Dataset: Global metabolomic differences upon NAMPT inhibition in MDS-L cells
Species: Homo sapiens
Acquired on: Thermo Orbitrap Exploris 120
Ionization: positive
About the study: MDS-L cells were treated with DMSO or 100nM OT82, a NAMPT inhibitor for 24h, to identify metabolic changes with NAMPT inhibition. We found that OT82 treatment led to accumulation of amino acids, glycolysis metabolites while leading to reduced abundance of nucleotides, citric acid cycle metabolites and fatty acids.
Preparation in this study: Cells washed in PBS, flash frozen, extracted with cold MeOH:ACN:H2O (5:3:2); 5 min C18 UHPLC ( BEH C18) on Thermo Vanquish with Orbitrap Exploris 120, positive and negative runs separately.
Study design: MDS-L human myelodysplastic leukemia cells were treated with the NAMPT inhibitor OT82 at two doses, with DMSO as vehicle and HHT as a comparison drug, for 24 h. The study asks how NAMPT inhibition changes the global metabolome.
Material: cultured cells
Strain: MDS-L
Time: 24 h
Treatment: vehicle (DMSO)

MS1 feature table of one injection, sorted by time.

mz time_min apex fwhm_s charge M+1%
626.844 2.46 2.9e4 2 - -
121.966 2.46 1.6e5 8 - -
269.209 2.46 6.8e4 2 - -
443.240 2.46 6.5e4 5 - -
66.034 2.46 4.7e4 5 - -
459.236 2.46 4.7e4 1 - -
128.118 2.47 3.0e5 5 - -
614.448 2.47 1.1e5 1 1 32
469.099 2.47 5.8e4 8 - -
619.403 2.47 4.8e4 1 1 59
86.080 2.47 4.3e4 2 - -
467.102 2.47 3.3e5 7 - -
570.422 2.47 1.2e5 1 1 25
575.377 2.47 1.1e5 1 - -
371.183 2.47 1.1e5 1 - -
686.440 2.47 6.9e4 6 - -
80.948 2.47 6.4e4 4 - -
569.252 2.47 4.7e4 1 - -
666.815 2.47 3.2e4 4 - -
592.327 2.47 3.9e4 2 - -
734.570 2.47 3.7e4 13 - -
531.351 2.48 1.6e5 1 1 35
526.395 2.48 1.1e5 1 1 42
445.120 2.48 6.6e4 4 - -
692.835 2.48 6.1e4 11 - -
159.969 2.48 4.6e4 3 - -
145.986 2.48 1.6e5 20 - -
75.100 2.48 6.3e4 18 - -
722.507 2.48 3.5e4 2 - -
766.535 2.48 3.1e4 2 - -
99.055 2.49 4.8e5 2 - -
487.325 2.49 1.7e5 2 1 27
482.369 2.49 7.8e4 1 - -
72.081 2.49 3.6e4 9 - -
448.291 2.49 1.9e5 57 - -
111.092 2.49 1.5e5 1 - -
113.108 2.49 8.2e4 1 - -
179.093 2.49 7.6e4 1 - -
138.103 2.49 6.2e4 4 - -
169.145 2.49 5.4e4 2 - -
140.118 2.49 5.4e4 2 - -
167.093 2.49 5.3e4 1 - -
125.107 2.49 4.9e4 4 - -
154.134 2.49 3.6e4 2 - -
678.479 2.49 3.6e4 2 - -
96.056 2.49 3.6e4 3 - -
111.020 2.50 2.9e5 9 - -
443.298 2.50 1.6e5 2 1 28
399.272 2.50 1.5e5 2 1 18
438.343 2.50 4.9e4 2 - -
422.348 2.50 2.9e4 1 - -
498.400 2.50 5.1e4 4 - -
634.453 2.50 4.9e4 2 1 42
574.319 2.50 3.5e4 2 - -
441.189 2.50 3.2e4 4 - -
394.317 2.50 2.9e4 1 - -
708.512 2.51 1.4e5 7 - -
602.351 2.51 1.3e5 2 1 48
355.246 2.51 1.2e5 1 1 19
579.275 2.51 9.3e4 2 1 35
590.427 2.51 5.8e4 2 - -
487.339 2.51 5.4e4 1 - -
906.826 2.51 4.5e4 12 - -
462.367 2.51 3.5e4 2 - -
378.322 2.51 3.1e4 2 - -
503.356 2.51 2.9e4 4 - -
459.330 2.51 4.9e4 2 - -
546.400 2.52 5.4e4 2 1 37
454.374 2.52 4.9e4 2 - -
551.356 2.52 4.2e4 2 - -
507.329 2.52 9.0e4 2 1 24
502.374 2.52 5.6e4 2 - -
659.476 2.52 4.0e4 2 - -
769.557 2.52 3.1e4 35 - -
530.348 2.53 3.9e5 2 1 33
507.272 2.53 3.5e5 2 1 31
463.303 2.53 1.2e5 2 1 22
458.348 2.53 5.5e4 2 - -
578.348 2.53 4.6e4 2 1 44
502.316 2.53 4.3e4 1 - -
828.810 2.53 3.2e4 9 - -
399.214 2.53 3.1e4 6 - -
542.427 2.53 2.9e4 4 - -
419.277 2.53 9.9e4 2 1 30
190.135 2.53 8.3e4 1 - -
523.246 2.53 6.8e4 2 - -
87.092 2.54 3.5e5 2 - -
128.118 2.54 3.3e5 2 - -
126.103 2.54 2.0e5 2 - -
101.071 2.54 1.9e5 3 - -
111.092 2.54 1.6e5 1 - -
97.076 2.54 1.5e5 2 - -
112.087 2.54 1.4e5 2 - -
110.071 2.54 1.2e5 2 - -
375.251 2.54 9.6e4 2 1 24
99.092 2.54 6.6e4 2 - -
140.118 2.54 4.9e4 2 - -
70.065 2.54 4.8e4 2 - -
101.108 2.54 3.9e4 2 - -
414.322 2.54 3.6e4 2 - -
121.064 2.54 3.2e4 2 - -
363.251 2.54 3.7e5 2 1 23
386.326 2.54 4.4e4 2 - -
398.326 2.54 3.6e4 2 - -
358.295 2.54 3.4e4 3 - -
460.270 2.55 1.8e5 7 1 31
438.197 2.55 5.8e4 8 - -
770.851 2.55 1.2e5 11 - -
443.241 2.55 5.3e4 2 1 29
410.348 2.55 4.1e4 4 - -
415.303 2.56 1.2e5 2 1 25
485.113 2.56 4.4e5 1 1 34
371.277 2.56 1.5e5 2 1 15
534.275 2.56 1.2e5 1 1 26
511.199 2.56 1.0e5 1 - -
463.131 2.56 6.1e4 1 - -
366.321 2.56 4.8e4 2 - -
453.168 2.56 4.2e4 6 1 28
501.087 2.56 4.0e4 2 - -
480.157 2.56 3.4e4 1 - -
214.216 2.56 2.9e4 2 - -
322.295 2.57 4.2e4 2 - -
445.120 2.57 4.2e4 2 1 33
394.353 2.57 3.1e4 2 - -
327.251 2.57 2.1e5 2 1 18
179.093 2.57 9.9e4 2 - -
161.082 2.57 6.6e4 1 - -
350.327 2.57 6.0e4 2 1 24
176.106 2.57 5.1e4 2 - -
169.145 2.57 4.8e4 5 - -
822.483 2.57 4.4e4 4 1 53
202.109 2.57 4.4e4 1 - -
160.074 2.57 4.3e4 2 - -
305.269 2.57 3.5e4 2 - -
110.522 2.58 9.1e4 11 - -
361.177 2.58 3.4e4 1 - -
283.224 2.58 8.2e4 2 - -
465.821 2.58 3.5e4 2 - -
463.343 2.58 3.2e4 2 - -
801.553 2.58 3.2e4 4 1 64
688.521 2.59 7.8e4 2 1 32
443.807 2.59 3.9e4 2 2 63
693.477 2.59 3.7e4 2 1 50
311.219 2.59 3.4e4 2 - -
524.275 2.59 3.4e4 6 - -
722.555 2.60 3.7e4 8 - -
558.857 2.60 3.4e4 5 - -
99.055 2.61 4.2e5 2 - -
83.061 2.61 3.7e5 2 - -
163.098 2.61 1.1e5 2 - -
111.092 2.61 1.0e5 3 - -
153.113 2.61 9.2e4 2 - -
97.076 2.61 9.0e4 2 - -
122.071 2.61 6.9e4 2 - -
155.129 2.61 6.0e4 2 - -
167.129 2.61 5.3e4 2 - -
101.035 2.61 4.4e4 2 - -
151.098 2.61 4.3e4 2 - -
128.118 2.61 2.5e5 2 - -
600.469 2.61 2.4e5 2 1 33
87.092 2.61 2.0e5 3 - -
644.495 2.61 1.5e5 2 1 34
126.103 2.61 1.3e5 2 - -
112.087 2.61 9.9e4 2 - -
110.071 2.61 8.9e4 2 - -
649.450 2.61 7.1e4 2 - -
502.293 2.61 5.8e4 7 1 26
96.068 2.61 5.3e4 2 - -
107.061 2.61 4.9e4 1 - -
378.322 2.61 4.4e4 2 - -
149.082 2.61 3.5e4 2 - -
181.145 2.61 3.4e4 2 - -
114.103 2.61 3.1e4 6 - -
152.118 2.61 3.1e4 2 - -
795.263 2.62 1.4e5 2 1 46
605.424 2.62 1.1e5 2 1 35
202.135 2.62 1.0e5 2 1 14
675.262 2.62 9.2e4 3 1 42
931.238 2.62 5.5e4 2 1 45
727.275 2.62 4.3e5 2 1 34
700.314 2.62 4.1e5 2 1 38
561.398 2.62 2.4e5 2 1 29
863.250 2.62 9.6e4 2 1 36
974.959 2.62 9.1e4 1 - -
680.348 2.62 5.8e4 1 1 34
407.656 2.62 3.2e4 1 - -
972.482 2.62 2.9e4 1 2 113
556.442 2.63 3.6e5 2 1 34
80.037 2.63 2.0e5 45 - -
710.395 2.63 8.4e4 2 1 41
203.143 2.63 3.0e4 2 - -
517.371 2.64 4.6e5 2 1 29
540.447 2.64 4.6e4 2 1 36
99.055 2.64 3.1e5 1 - -
496.421 2.64 1.1e5 2 1 32
83.061 2.65 2.2e5 1 - -
574.317 2.65 4.2e4 2 1 43
752.559 2.65 4.7e4 31 - -
195.123 2.65 4.1e4 2 - -
387.299 2.65 3.2e4 2 - -
